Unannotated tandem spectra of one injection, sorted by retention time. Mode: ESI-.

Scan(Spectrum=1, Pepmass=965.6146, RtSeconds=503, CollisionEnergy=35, mz=np.array([255.2312,112.9848,769.6201,253.2155,293.2099,366.7742,281.2467,222.9231,644.6373,328.9546,304.8438,268.8245,144.1439,150.8241,123.0085,126.9267,135.8233,131.0371,108.8884,105.1432]), intensity=np.array([100,68,65,50,40,38,35,33,32,31,28,27,26,24,23,22,21,20,19,17]))

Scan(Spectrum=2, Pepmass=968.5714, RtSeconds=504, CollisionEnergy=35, mz=np.array([832.5987,485.4933,475.6769,281.9030,774.7784,568.1603,453.0367,799.5575,657.4055,471.3201,255.2309,325.3130,243.1708,205.0787,112.9848,177.9944,153.8824,121.9878]), intensity=np.array([100,76,73,69,67,64,60,59,58,58,57,55,54,51,50,44,43,38]))

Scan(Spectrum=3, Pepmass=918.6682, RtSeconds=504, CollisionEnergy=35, mz=np.array([764.6080,115.0757,281.2471,255.2310,187.0967,854.5353,915.9852,249.2694,125.0963,435.4502,362.7070,209.1479,350.0031,173.1523,124.0775,95.1033,101.8927,98.8660]), intensity=np.array([100,99,82,73,52,50,48,44,43,41,41,40,38,37,25,24,24,23]))

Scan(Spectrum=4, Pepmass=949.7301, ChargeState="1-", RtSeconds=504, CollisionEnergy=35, mz=np.array([764.6077,255.2315,626.4281,352.2884,418.9104,645.2618,177.9753,192.2485,125.0962,120.9219,172.9149,192.1838,144.0119]), intensity=np.array([100,94,73,72,72,71,60,60,58,58,57,56,50]))

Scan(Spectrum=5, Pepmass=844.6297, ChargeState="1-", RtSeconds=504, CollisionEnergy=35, mz=np.array([796.6389,168.0424,631.9990,665.4734,639.5691,319.6627,499.6945,722.3942,614.9466,196.9742,395.8247,191.1552,161.1639,128.0803,92.0103,90.0171]), intensity=np.array([100,25,24,20,20,20,20,19,19,18,17,15,15,13,9,7]))

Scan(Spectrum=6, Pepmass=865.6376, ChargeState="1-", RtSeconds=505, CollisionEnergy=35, mz=np.array([819.5807,687.4847,805.6387,277.2061,652.6274,596.8929,480.9741,400.2902,129.8850,165.8553,195.0331,819.6654,121.9989,122.1550,127.0882]), intensity=np.array([100,14,8,6,6,5,5,5,4,4,4,4,3,3,3]))

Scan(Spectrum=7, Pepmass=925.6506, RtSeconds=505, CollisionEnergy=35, mz=np.array([857.6091,112.9849,281.2464,747.5399,744.2563,728.0554,705.4951,525.3762,470.0582,724.9986,819.5781,251.0375,590.9244,329.8640,253.7217,141.0370,339.9891,152.1852,122.0023]), intensity=np.array([100,47,42,30,24,22,21,21,20,20,19,18,18,18,17,17,16,15,12]))

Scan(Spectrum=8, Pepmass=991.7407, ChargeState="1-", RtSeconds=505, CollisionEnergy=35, mz=np.array([281.2471,112.9848,295.2257,795.6343,974.5558,279.2318,391.0176,309.2041,847.8102,297.2421,248.8223,611.9927,108.0221,140.0478,127.1119,125.0966,124.0938]), intensity=np.array([100,43,33,27,21,20,19,19,19,19,17,16,13,13,12,11,10]))

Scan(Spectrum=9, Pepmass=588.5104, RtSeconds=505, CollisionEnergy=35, mz=np.array([173.4016,173.4111,329.4922,358.1288,78.9089,131.3513,329.5340,370.0946,85.4542]), intensity=np.array([100,88,21,20,19,18,17,17,16]))

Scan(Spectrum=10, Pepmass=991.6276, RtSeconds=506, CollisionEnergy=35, mz=np.array([281.2468,741.3401,293.2112,183.2314,121.9589,112.9851,374.8106,165.7962,111.8716,105.1166,103.0207,104.8918]), intensity=np.array([100,26,23,20,20,20,20,18,15,13,12,11]))

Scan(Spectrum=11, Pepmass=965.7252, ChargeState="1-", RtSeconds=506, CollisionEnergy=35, mz=np.array([255.2317,281.2466,795.5588,919.6924,293.2105,112.9852,253.2153,289.1165,545.6055,192.2197,169.8796,146.1035,129.1278,107.9253,111.0478]), intensity=np.array([100,44,39,30,28,26,24,22,21,20,19,17,15,14,14]))

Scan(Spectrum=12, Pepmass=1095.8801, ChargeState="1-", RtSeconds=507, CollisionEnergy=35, mz=np.array([765.6086,291.1270,893.5592,174.9546,125.0961,662.2132,313.8520,853.8050,837.5184,916.9777,610.0046,849.5516,303.0113,544.1786,192.9414,153.0247]), intensity=np.array([100,85,85,83,82,80,79,79,77,76,74,72,69,67,59,58]))

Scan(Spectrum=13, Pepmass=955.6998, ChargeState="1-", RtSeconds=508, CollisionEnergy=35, mz=np.array([911.6423,821.5759,779.5444,484.8235,311.0060,611.2704,453.5373,515.9185,456.0320,369.8121,580.5423,129.0468,122.0514,110.1242]), intensity=np.array([100,58,50,35,33,32,31,31,31,30,29,22,21,19]))

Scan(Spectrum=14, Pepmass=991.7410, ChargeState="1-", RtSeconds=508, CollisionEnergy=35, mz=np.array([281.2469,112.9849,279.2320,283.2632,837.5201,293.2108,295.2265,309.2055,586.7843,295.1217,463.8451,226.2703,189.8385,100.9329,259.2864,187.7917,145.0815,106.0344]), intensity=np.array([100,44,37,20,20,20,19,17,17,16,14,14,13,13,13,13,12,8]))

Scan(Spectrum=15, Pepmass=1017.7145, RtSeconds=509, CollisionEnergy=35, mz=np.array([112.9850,769.5791,388.2871,149.9355,115.9447,110.9476,112.8455,99.0340,101.0895]), intensity=np.array([100,70,63,45,42,41,37,30,28]))

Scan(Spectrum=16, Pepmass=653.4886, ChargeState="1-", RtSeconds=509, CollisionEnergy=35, mz=np.array([173.4027,147.3160,147.3053,147.2972,147.3354,147.3250,147.2867,429.8526,147.5481,92.7203,113.6571,209.3374,82.0846,78.3677]), intensity=np.array([100,65,58,28,27,25,23,22,21,20,19,18,18,18]))

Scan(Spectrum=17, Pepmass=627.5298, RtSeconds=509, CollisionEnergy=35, mz=np.array([289.2838,549.6044,194.2301,231.2936,194.0921,425.2360,504.3350,102.8789,205.8464,415.5012,213.1631,281.9751,84.9526,403.0740]), intensity=np.array([100,96,94,94,92,88,87,86,85,83,83,80,79,78]))

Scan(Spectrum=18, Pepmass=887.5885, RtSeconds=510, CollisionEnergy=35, mz=np.array([96.9595,428.5127,498.2226,546.4470,182.9747,127.0039,127.1468]), intensity=np.array([100,95,94,90,83,59,56]))

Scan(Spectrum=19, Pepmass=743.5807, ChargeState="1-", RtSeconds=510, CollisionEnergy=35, mz=np.array([697.3823,419.1707,565.2822,414.1132,209.0123,163.1384,113.8598,128.1199,94.9469]), intensity=np.array([100,23,23,20,20,16,14,14,11]))

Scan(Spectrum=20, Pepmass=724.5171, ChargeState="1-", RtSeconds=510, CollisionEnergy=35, mz=np.array([158.9757,100.9337,115.9208,490.0186,502.0858,694.7540,439.7653,697.1331,123.8506,407.7623,307.1722,211.1419]), intensity=np.array([100,96,54,8,8,7,7,7,7,7,6,6]))

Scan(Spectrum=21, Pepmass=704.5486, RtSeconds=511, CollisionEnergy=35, mz=np.array([139.0071,96.9599,489.5971,121.9036,121.9085,283.2226]), intensity=np.array([100,15,14,13,13,12]))

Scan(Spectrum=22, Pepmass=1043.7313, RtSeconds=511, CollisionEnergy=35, mz=np.array([916.9150,112.9851,510.5112,759.0330,135.1482,274.0911,302.2036,282.7162,117.9797]), intensity=np.array([100,96,95,93,85,85,83,82,51]))

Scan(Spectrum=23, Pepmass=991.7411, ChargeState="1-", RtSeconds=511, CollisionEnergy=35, mz=np.array([281.2474,112.9849,837.5099,351.2523,293.2119,279.2318,675.2057,468.7592,142.1468,130.9808,133.8224,119.8912,100.9576]), intensity=np.array([100,39,27,26,25,25,24,22,16,16,16,14,11]))

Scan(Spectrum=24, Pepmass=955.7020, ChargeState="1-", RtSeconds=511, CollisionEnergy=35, mz=np.array([911.6451,779.5388,821.5824,408.4870,337.9842,362.4178,559.2097,732.6362,186.1745,157.8497,178.9966,109.9421,135.9852,122.9468]), intensity=np.array([100,50,21,18,17,17,16,16,15,14,14,12,12,11]))

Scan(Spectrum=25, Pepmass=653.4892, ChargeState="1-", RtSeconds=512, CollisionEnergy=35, mz=np.array([121.8918,155.9718,637.0409,332.9418,85.9334,135.1498,232.1161,423.0511,247.1310]), intensity=np.array([100,61,57,57,55,55,53,53,52]))

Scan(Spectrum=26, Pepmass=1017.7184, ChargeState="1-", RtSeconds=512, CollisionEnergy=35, mz=np.array([112.9849,715.0659,855.9003,707.5524,325.8023,367.7349,419.9886,175.1346,180.1030,212.8021,186.1926,133.1208,104.9158,127.8804,103.1058]), intensity=np.array([100,45,43,41,41,40,36,36,33,32,32,27,27,24,23]))

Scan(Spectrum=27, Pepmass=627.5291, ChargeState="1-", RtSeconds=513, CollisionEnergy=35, mz=np.array([302.9476,550.9716,283.1783,182.8763,267.1780,88.1013,95.9481]), intensity=np.array([100,96,81,74,74,71,70]))

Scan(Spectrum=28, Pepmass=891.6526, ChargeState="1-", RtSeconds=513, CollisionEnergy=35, mz=np.array([310.1577,610.5885,457.4684,222.8713,308.0142,249.0548,178.8003,100.0314,96.0190,122.1290,106.9299,107.0567,109.1380]), intensity=np.array([100,80,75,74,74,72,58,57,55,49,49,48,48]))

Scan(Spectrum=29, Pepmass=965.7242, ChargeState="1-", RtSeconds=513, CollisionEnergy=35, mz=np.array([281.2466,253.2158,255.2309,330.3299,442.3833,460.8828,215.0320,358.8688,605.4225,554.7225,122.0517,112.9848,133.9220,160.8355,117.9457,102.9657,113.1346,103.0802]), intensity=np.array([100,92,74,37,37,34,34,32,30,30,30,29,28,28,26,20,20,18]))

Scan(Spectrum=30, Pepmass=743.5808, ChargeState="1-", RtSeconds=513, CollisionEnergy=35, mz=np.array([697.3817,439.2326,122.0144,322.2500,109.1447,142.1067,90.0359]), intensity=np.array([100,25,23,22,16,15,12]))

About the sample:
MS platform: Obitrap ID-X Tribrid
Run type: pooled QC
Method: HILIC, negative ESI, metabolomics
Run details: material: Bone
Study: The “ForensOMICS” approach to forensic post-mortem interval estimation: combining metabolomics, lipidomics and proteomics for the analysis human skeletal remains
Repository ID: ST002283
